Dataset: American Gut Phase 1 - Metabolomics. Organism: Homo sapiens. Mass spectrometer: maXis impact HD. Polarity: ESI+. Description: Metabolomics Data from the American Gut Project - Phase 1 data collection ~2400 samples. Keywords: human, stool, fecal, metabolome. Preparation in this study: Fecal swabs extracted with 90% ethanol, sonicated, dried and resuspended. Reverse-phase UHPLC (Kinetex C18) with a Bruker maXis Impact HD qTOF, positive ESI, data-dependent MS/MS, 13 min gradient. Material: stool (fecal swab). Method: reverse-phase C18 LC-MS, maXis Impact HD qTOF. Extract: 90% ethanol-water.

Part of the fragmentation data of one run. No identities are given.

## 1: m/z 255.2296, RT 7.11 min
m/z	Intensität
105.0316	48
127.1487	56
129.0930	39
135.1172	43
177.0897	56
179.8425	65
219.2120	61
237.2255	100
239.1532	43
252.1400	39

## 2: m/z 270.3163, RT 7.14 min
m/z	Intensität
91.0555	4
111.1160	3
112.9580	4
126.9792	5
187.1520	4
209.0910	4
211.0415	3
227.2340	3
245.1096	3
270.3176	100

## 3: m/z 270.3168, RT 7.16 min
m/z	Intensität
81.0727	3
85.1020	18
95.0883	6
206.9335	5
251.2014	10
270.3173	100

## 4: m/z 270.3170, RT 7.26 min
m/z	Intensität
91.0545	7
102.0949	5
119.0864	6
151.1501	6
228.1869	5
228.2302	17
270.3180	100

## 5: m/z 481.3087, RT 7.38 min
m/z	Intensität
89.0609	12
113.1338	4
129.0842	4
133.0864	26
164.9290	4
166.0905	5
177.1158	7
214.1309	4
219.1217	4
279.3403	4
283.2634	46
284.2707	11
299.3725	5
312.7634	4
319.1425	4
351.1996	4
394.2063	4
411.3021	5
463.3705	6
475.8481	5
479.3358	7
481.3079	100

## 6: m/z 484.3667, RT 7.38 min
m/z	Intensität
85.1005	17
89.0622	100
102.0715	15
107.0684	18
133.0854	61
155.1075	14
166.0920	16
177.1084	20
188.1038	27
211.2389	14
276.1600	19
284.2669	22
333.1833	18
373.2170	46
476.3430	25
478.3323	32
478.8497	26
481.2165	18
481.3093	77
481.8116	73
482.3080	54
482.8133	20

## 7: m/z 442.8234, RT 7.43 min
m/z	Intensität
81.0707	38
89.0639	82
123.1127	38
133.0853	67
135.1195	52
149.0904	60
166.0873	44
186.1195	37
188.1054	39
232.1391	60
261.2721	41
329.1859	100
329.6900	78
381.2055	38
405.3551	45
407.3901	39
423.3462	49
434.0971	43
434.3135	71
434.8078	74
435.3058	43
441.3223	57

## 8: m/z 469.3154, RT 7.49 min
m/z	Intensität
83.0803	3
89.0544	3
90.9769	3
99.1110	2
107.0881	3
134.0895	3
135.0830	3
236.9537	2
239.1509	10
278.1813	3
279.2271	5
292.9735	4
342.0022	4
392.9107	3
394.7295	3
413.3317	6
450.3649	4
451.3512	2
466.5348	10
467.3079	10
467.5557	3
469.3188	100

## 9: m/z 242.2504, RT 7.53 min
m/z	Intensität
127.1342	12
140.1494	8
242.2491	100

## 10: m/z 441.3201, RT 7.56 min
m/z	Intensität
109.0943	2
112.9765	5
124.0816	4
165.0910	4
187.0435	5
210.2012	2
231.0800	3
277.1580	2
305.2861	3
327.3034	2
354.8252	3
369.2725	3
383.3220	3
384.3147	2
421.3340	3
422.3613	2
424.1984	3
425.2495	4
439.2623	2
439.3404	3
439.5114	2
441.3173	100

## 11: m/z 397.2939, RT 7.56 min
m/z	Intensität
137.0560	10
147.1140	8
153.0899	9
273.2327	7
299.1805	7
354.2885	6
381.3134	7
395.1675	6
395.2043	8
397.2927	100

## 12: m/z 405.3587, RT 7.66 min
m/z	Intensität
85.1022	25
89.0615	31
113.1336	8
114.1418	7
127.1510	9
133.0865	42
136.0631	7
139.1519	8
156.1797	9
165.1702	10
177.1148	9
181.1963	8
195.1226	71
210.1546	11
283.2645	100
284.1117	8
300.3143	9
333.2857	9
340.9544	9
361.3262	9
389.3377	7
405.3647	77

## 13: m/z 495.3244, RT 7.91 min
m/z	Intensität
83.0861	3
87.0472	7
89.0602	16
95.0842	7
98.9859	3
124.0796	3
131.0762	5
133.0835	20
177.1101	20
232.1359	4
239.1629	3
256.9727	3
267.2605	4
311.2968	69
312.2987	16
313.2897	5
410.0219	4
425.3318	4
493.2302	5
493.3515	5
493.3927	8
495.3223	100

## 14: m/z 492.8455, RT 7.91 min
m/z	Intensität
80.9756	4
81.0540	5
89.0611	20
95.0885	6
133.0875	15
161.1297	8
177.1081	7
228.1727	5
267.2699	5
280.3378	8
297.2819	9
298.2883	5
311.2267	7
311.2957	100
312.2992	10
314.0573	5
321.7214	8
341.2953	6
420.2608	5
454.1646	9
459.3410	6
475.3699	5

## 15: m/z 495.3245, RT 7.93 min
m/z	Intensität
82.0739	2
89.0607	9
98.9832	3
102.0650	2
117.0925	2
133.0883	7
217.1303	2
227.1284	2
232.1303	3
268.2716	2
297.0375	2
311.2954	43
312.2968	6
333.3676	2
343.2737	2
351.1981	2
477.4162	3
493.2237	2
493.3225	2
493.3945	2
493.5296	2
495.3236	100

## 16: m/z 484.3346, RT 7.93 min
m/z	Intensität
81.0366	20
83.0847	13
119.0877	14
125.0685	22
133.0875	36
144.0747	19
157.9901	13
166.0944	14
190.9492	11
225.0548	13
233.1329	12
245.2243	13
257.2570	15
267.2657	10
293.0762	9
310.2141	12
311.2966	100
312.3047	45
313.3075	29
334.1806	10
369.2806	10
481.3547	17

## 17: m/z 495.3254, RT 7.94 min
m/z	Intensität
85.1023	2
87.0461	2
88.0504	2
97.1020	3
98.9904	2
155.0972	2
166.0925	2
199.1290	2
221.1397	3
231.1774	3
267.2703	2
268.2780	4
311.2454	3
311.2940	38
312.3009	11
343.7504	2
453.4194	3
484.3285	3
492.5328	2
492.8486	4
493.3182	2
495.3230	100

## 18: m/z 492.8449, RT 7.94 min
m/z	Intensität
89.0608	21
101.1007	9
133.0869	9
175.0959	9
197.1949	10
201.9538	10
223.8203	10
256.9327	9
267.2682	26
272.2027	22
297.2500	10
297.2790	23
301.2171	13
307.6719	10
311.2520	8
311.2975	100
312.2942	19
321.2310	12
333.1998	16
375.2653	11
388.0609	11
485.3161	9

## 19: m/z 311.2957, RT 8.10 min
m/z	Intensität
83.0863	4
95.0854	4
114.0866	3
144.1392	3
239.0386	2
260.2417	2
270.2765	7
271.2877	2
277.2206	6
295.2808	2
309.2834	2
309.3159	2
309.3528	4
311.2968	100

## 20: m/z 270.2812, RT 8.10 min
m/z	Intensität
85.1043	26
95.0837	8
99.1190	13
100.9387	9
141.1527	9
150.1034	9
270.2794	100

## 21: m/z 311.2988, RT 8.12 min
m/z	Intensität
96.0896	3
98.9838	3
109.1025	3
142.0632	2
197.0236	2
238.1687	2
253.2145	2
270.2847	5
271.2862	2
275.1622	3
291.2652	2
309.1656	2
309.2272	2
309.3194	2
311.2942	100

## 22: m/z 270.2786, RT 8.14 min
m/z	Intensität
85.1024	11
149.1066	5
170.1242	4
180.1739	3
252.2707	3
270.2816	100

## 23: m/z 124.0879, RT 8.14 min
m/z	Intensität
123.0929	14
124.0599	8
124.0871	100

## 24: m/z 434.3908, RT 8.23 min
m/z	Intensität
95.0862	7
98.9856	46
100.9871	4
116.9896	9
127.1464	7
149.1347	8
177.9905	9
194.9976	6
197.0143	5
198.9864	4
223.2515	6
229.0027	5
232.9499	5
247.0025	7
248.9970	5
311.1121	4
311.1773	6
311.2951	100
312.2956	18
415.2475	5
417.3540	10

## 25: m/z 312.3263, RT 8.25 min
m/z	Intensität
95.0847	3
123.1170	3
139.1110	4
200.8748	5
205.8904	3
209.1605	3
221.1479	6
270.2760	7
270.3083	3
271.2814	3
294.2444	5
295.2301	4
296.2964	5
309.3860	5
310.3218	10
312.3305	100

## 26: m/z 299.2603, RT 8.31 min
m/z	Intensität
85.0938	36
89.0601	72
95.0839	100
108.0873	55
121.1037	45
133.0973	43
195.1774	74
228.2342	74
245.2430	45
246.0820	40
259.8793	62
263.2476	47
297.0698	62
299.2640	72

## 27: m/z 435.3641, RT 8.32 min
m/z	Intensität
81.0704	8
85.0851	6
98.9858	100
113.0608	13
180.0049	6
197.0067	9
198.9764	6
199.0085	9
211.9966	7
212.9958	8
214.9976	11
229.0025	14
231.0178	8
267.1717	7
281.1039	6
311.2951	6
329.1831	8
407.3031	7
408.1824	19
433.2471	13
433.3021	20

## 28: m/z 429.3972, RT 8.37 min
m/z	Intensität
99.1184	4
109.0771	3
109.1022	100
110.1055	15
113.1316	4
124.1126	3
125.0946	3
127.1129	26
130.0697	4
135.0425	4
137.0961	4
181.0834	2
203.0934	5
267.2728	5
268.2695	4
319.2722	4
393.3687	21
394.3773	9
411.3889	6
412.2764	3
427.3085	3
427.3322	3

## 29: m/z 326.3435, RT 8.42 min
m/z	Intensität
89.0634	7
97.0990	4
163.0887	6
170.1648	4
183.9390	6
185.9485	3
203.0612	4
233.0330	3
237.1060	4
266.2865	5
284.3066	14
285.2881	3
324.3254	8
326.3456	100

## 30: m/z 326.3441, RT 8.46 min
m/z	Intensität
85.1028	8
89.0624	6
139.1535	8
155.1477	6
174.9938	7
199.9640	8
242.8784	7
282.3132	6
284.2945	82
284.3448	5
285.2931	12
286.3013	6
289.1756	7
310.1671	5
318.7220	7
324.3264	11
326.3417	100

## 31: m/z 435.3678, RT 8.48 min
m/z	Intensität
98.9846	100
159.1179	9
177.0916	7
195.0011	12
197.0128	6
198.9937	13
211.9916	6
212.9869	6
213.0074	5
214.0001	7
214.9852	5
225.0530	5
228.0703	5
247.0179	6
267.0898	7
269.7913	5
375.2151	5
378.6639	8
391.8243	6
418.0779	5
433.2962	21
433.3846	6

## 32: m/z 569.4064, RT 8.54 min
m/z	Intensität
81.0335	10
87.0466	9
101.0970	4
131.0696	4
157.1229	4
173.1532	8
233.1781	4
267.2846	3
272.1928	3
275.1080	5
311.3205	4
312.3024	4
313.1966	3
397.2891	3
443.8454	3
511.3998	6
525.4405	3
534.4547	3
566.3159	3
566.3988	7
567.4193	5
569.4025	100

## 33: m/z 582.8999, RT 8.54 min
m/z	Intensität
87.0457	52
99.0818	87
120.0887	40
123.1194	100
137.1317	43
185.1384	81
189.1645	46
200.1227	49
264.2392	50
283.2798	54
286.2308	46
311.2926	43
312.2998	55
406.3851	48
525.4575	71
546.5159	43
561.4769	45
562.4404	80
562.4950	51
579.5217	52
580.4212	75
580.5042	61

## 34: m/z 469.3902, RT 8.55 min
m/z	Intensität
83.0868	4
106.0874	4
134.0927	5
135.1189	3
173.1354	4
277.1404	4
291.1427	3
332.1927	5
338.3474	3
369.2199	6
450.4058	4
466.4345	4
466.5341	53
467.2705	10
467.3299	10
467.3720	5
467.5037	3
467.5433	41
469.3869	100

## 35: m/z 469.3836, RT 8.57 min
m/z	Intensität
147.1187	6
172.0165	3
240.1519	6
241.9460	4
341.2866	4
406.0829	4
407.2914	5
411.3754	5
425.2972	5
435.3864	6
466.1568	4
466.4822	5
466.5378	100
467.3644	9
467.4584	4
467.5406	46
469.3880	59

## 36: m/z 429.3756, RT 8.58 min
m/z	Intensität
129.0669	16
151.1505	38
163.1484	18
172.1464	18
175.1129	15
192.1701	14
198.9876	16
207.1071	25
211.1544	22
215.1849	17
247.1786	15
256.1375	14
278.2593	17
280.2289	18
289.2246	20
354.3344	14
358.3140	13
385.9448	14
393.3486	26
411.3552	35
427.3042	100
427.3561	19

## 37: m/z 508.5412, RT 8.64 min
m/z	Intensität
89.0592	2
98.0347	3
117.0896	2
127.0762	2
175.1402	3
212.2341	2
229.1367	2
240.8915	2
251.0465	2
256.2640	10
264.8595	2
273.2420	2
284.2974	4
417.4174	2
473.4515	2
478.3442	5
489.4346	2
498.3707	2
505.2878	3
505.6906	2
506.4001	2
508.5474	100

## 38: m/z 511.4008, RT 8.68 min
m/z	Intensität
87.0465	2
99.1193	3
123.1125	2
172.1776	3
184.1726	2
256.2598	8
257.2645	3
270.2249	2
282.2791	3
284.2965	8
327.1977	3
377.1172	2
420.2480	3
436.4515	3
447.2271	3
455.3279	2
496.2030	2
508.4545	4
508.5476	100
509.3694	3
509.5466	49
511.3970	57

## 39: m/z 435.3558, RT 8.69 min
m/z	Intensität
88.1173	3
95.0866	4
98.9842	100
101.8733	3
116.9965	17
179.0069	6
180.9964	3
182.9953	3
197.0137	9
206.0764	3
212.1946	4
214.0162	4
215.0040	3
230.9957	5
233.0052	11
241.1750	5
250.0097	2
267.1794	8
270.3154	4
284.0884	3
433.2502	6
433.2973	22

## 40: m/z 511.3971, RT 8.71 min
m/z	Intensität
103.0761	2
142.0244	3
168.9189	3
204.0809	3
218.9359	2
255.1296	3
256.2613	7
259.1127	2
269.0012	2
282.2605	3
284.2995	3
326.3494	3
331.2361	3
369.3694	3
411.9990	2
447.3094	2
465.3643	2
494.3813	4
508.3654	3
508.5471	92
509.5507	42
511.3997	100

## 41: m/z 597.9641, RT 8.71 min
m/z	Intensität
81.0310	42
125.0949	36
137.1095	20
171.1013	24
173.1558	49
231.1924	34
263.2467	30
279.1800	21
281.2504	61
299.2472	36
311.2918	37
317.2175	23
321.2386	29
327.7659	27
339.3287	100
340.3302	44
377.3010	19
391.3576	19
477.3221	21
579.4911	26
594.5032	24
594.5903	23

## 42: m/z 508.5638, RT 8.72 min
m/z	Intensität
107.0865	18
121.1022	17
203.1429	26
237.0299	23
242.2890	28
249.1214	26
256.2615	100
271.1740	21
282.2810	20
284.2887	26
285.2997	24
312.2278	21
324.8937	25
326.2373	20
339.3294	66
340.3264	29
341.3338	19
447.3055	16
469.3231	17
488.3636	17
506.3508	17
506.5675	18

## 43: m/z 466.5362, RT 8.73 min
m/z	Intensität
76.0030	4
133.0634	4
154.0894	5
159.1163	7
191.1888	10
214.2539	4
224.0734	5
228.9377	5
239.1473	5
240.1499	5
242.2797	5
269.9750	9
321.2529	4
359.9464	4
366.7628	6
405.3220	4
407.3210	5
430.7795	5
463.2550	6
464.3158	7
464.5328	8
466.5372	100

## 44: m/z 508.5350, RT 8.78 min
m/z	Intensität
117.0791	54
134.0939	100
147.8768	65
169.0510	65
172.1619	60
193.0933	79
221.1674	52
248.9991	46
256.2631	87
270.3120	52
327.2526	75
353.1770	65
362.7247	60
367.2249	58
379.3615	46
393.2901	56
410.7599	52
461.7584	48
467.3107	63
467.5058	83
469.3266	56
506.2420	52

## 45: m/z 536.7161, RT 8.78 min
m/z	Intensität
87.0458	10
117.0901	12
128.1048	7
133.0864	17
146.1213	11
204.8413	15
233.1805	24
254.2453	8
281.2995	6
282.2822	100
283.2815	16
295.2122	8
299.3101	12
302.2097	10
314.2847	6
327.1679	7
407.3333	6
451.1590	7
490.3343	7
517.5163	7
533.3353	7
534.5702	11

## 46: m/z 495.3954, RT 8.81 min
m/z	Intensität
87.0401	6
98.9859	100
99.1222	6
113.0594	5
116.9968	7
133.0831	5
145.0814	4
155.0119	5
185.1155	7
219.1364	5
242.0693	4
267.1762	21
268.1758	7
269.1945	5
340.2168	5
353.2768	5
435.3618	19
436.3586	10
453.3311	4
457.3477	5
476.4777	7
477.3994	5

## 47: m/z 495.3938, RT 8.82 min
m/z	Intensität
98.9844	100
116.9947	8
155.0098	3
183.1328	3
189.0517	3
203.1259	3
239.1470	3
266.7288	3
267.1747	28
268.1817	8
270.3191	4
297.1704	3
365.1768	4
435.3703	20
436.3715	5
453.2980	4
457.3330	5
458.3349	5
461.4691	3
492.5421	4
493.2268	8
493.5731	3

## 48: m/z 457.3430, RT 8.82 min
m/z	Intensität
81.0707	6
83.0874	6
153.0079	4
202.1568	6
247.8880	6
305.1935	9
337.2166	7
365.2222	5
411.2645	11
418.9184	5
454.5142	6
455.3405	6
455.3842	5
457.3472	100

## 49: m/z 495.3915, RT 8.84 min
m/z	Intensität
87.0453	4
89.0578	3
98.9844	100
100.9895	3
116.9945	4
267.1701	15
272.2548	2
435.3675	16
436.3651	5
437.3610	6
457.3399	8
492.5514	4
493.2559	3
493.5706	3
493.8289	2

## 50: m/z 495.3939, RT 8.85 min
m/z	Intensität
87.0456	3
98.9852	100
116.9965	11
203.1279	3
267.1742	19
268.1776	4
269.0390	2
325.2751	2
393.4578	2
435.3597	26
436.3627	5
457.3388	8
458.3537	2
475.3821	3
492.5553	5
493.2286	3

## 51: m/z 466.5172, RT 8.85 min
m/z	Intensität
100.9206	79
133.0884	67
147.1175	67
149.1295	46
167.0532	58
184.1960	56
226.0387	60
239.1514	100
283.1164	42
300.0703	63
310.3241	79
347.2251	67
357.0607	86
405.0376	81
408.6922	56
421.3474	37

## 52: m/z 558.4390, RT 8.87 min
m/z	Intensität
98.9746	10
117.0923	16
124.0873	100
125.0911	14
147.1180	10
150.1395	10
163.1128	18
181.1227	16
189.1655	10
223.2200	10
249.1814	28
254.9480	10
291.2220	13
305.3020	11
377.3372	14
403.2290	12
413.3332	15
475.3802	14
541.4006	11
541.4623	12
556.3629	17
558.4423	11

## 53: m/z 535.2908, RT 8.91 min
m/z	Intensität
180.9001	15
184.0786	11
198.9060	33
216.0015	13
233.1753	10
242.2818	12
253.2731	10
277.0317	10
282.2806	100
284.2983	9
293.2217	14
299.3094	10
300.3202	12
332.0966	10
360.7473	9
399.2722	13
405.1306	9
421.2378	9
477.3281	11
497.2664	16
533.3362	12
533.4512	24

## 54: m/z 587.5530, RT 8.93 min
m/z	Intensität
98.9870	6
100.9594	7
117.0584	7
131.0726	7
203.1648	6
207.0973	8
251.1562	7
253.0495	6
310.2997	7
317.2628	6
419.3264	9
428.2718	7
432.2625	7
489.4676	6
530.4934	11
542.2950	6
545.3060	6
548.5058	10
584.4372	8
585.4120	16
585.7363	13
587.5500	100

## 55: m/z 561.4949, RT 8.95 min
m/z	Intensität
83.0860	7
109.1016	4
117.0905	8
124.0882	27
147.1170	3
186.1265	8
245.2337	3
255.1538	3
281.3048	9
282.2797	100
283.2898	7
299.3050	11
309.3292	23
310.3138	76
319.1400	3
321.2721	4
327.3453	8
333.2782	4
543.4757	4
545.3617	3
559.3823	24
559.4761	33

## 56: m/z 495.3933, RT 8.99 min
m/z	Intensität
98.8696	2
98.9851	100
113.1358	4
116.9947	5
267.1711	25
290.2761	2
363.2900	3
435.3583	20
456.9538	2
457.2796	3
457.3464	9
493.0737	3
493.2472	2

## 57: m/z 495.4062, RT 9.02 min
m/z	Intensität
85.0652	3
89.0599	2
98.9848	100
116.9949	6
155.0118	4
203.1290	5
267.1728	14
270.3116	3
285.1820	4
286.1861	2
290.7266	2
427.2940	2
435.3635	19
436.3638	8
442.0998	2
457.3588	3
461.3801	3
479.3594	2

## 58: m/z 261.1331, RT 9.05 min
m/z	Intensität
163.0724	14
216.0837	10
233.1723	10
261.1326	100

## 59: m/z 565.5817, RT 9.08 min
m/z	Intensität
281.2964	14
282.2802	81
283.2854	22
284.2828	3
299.3080	11
300.3106	5
309.3282	15
310.3120	100
311.3134	20
327.3392	17
328.3402	5
562.4901	8
563.3375	2
563.4930	6

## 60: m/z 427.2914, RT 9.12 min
m/z	Intensität
126.0993	83
135.0838	86
137.0622	100
149.0469	76
177.0926	43
203.1265	50
279.8972	55
283.2459	55
289.2202	62
324.0580	43
387.2335	86
389.3598	76
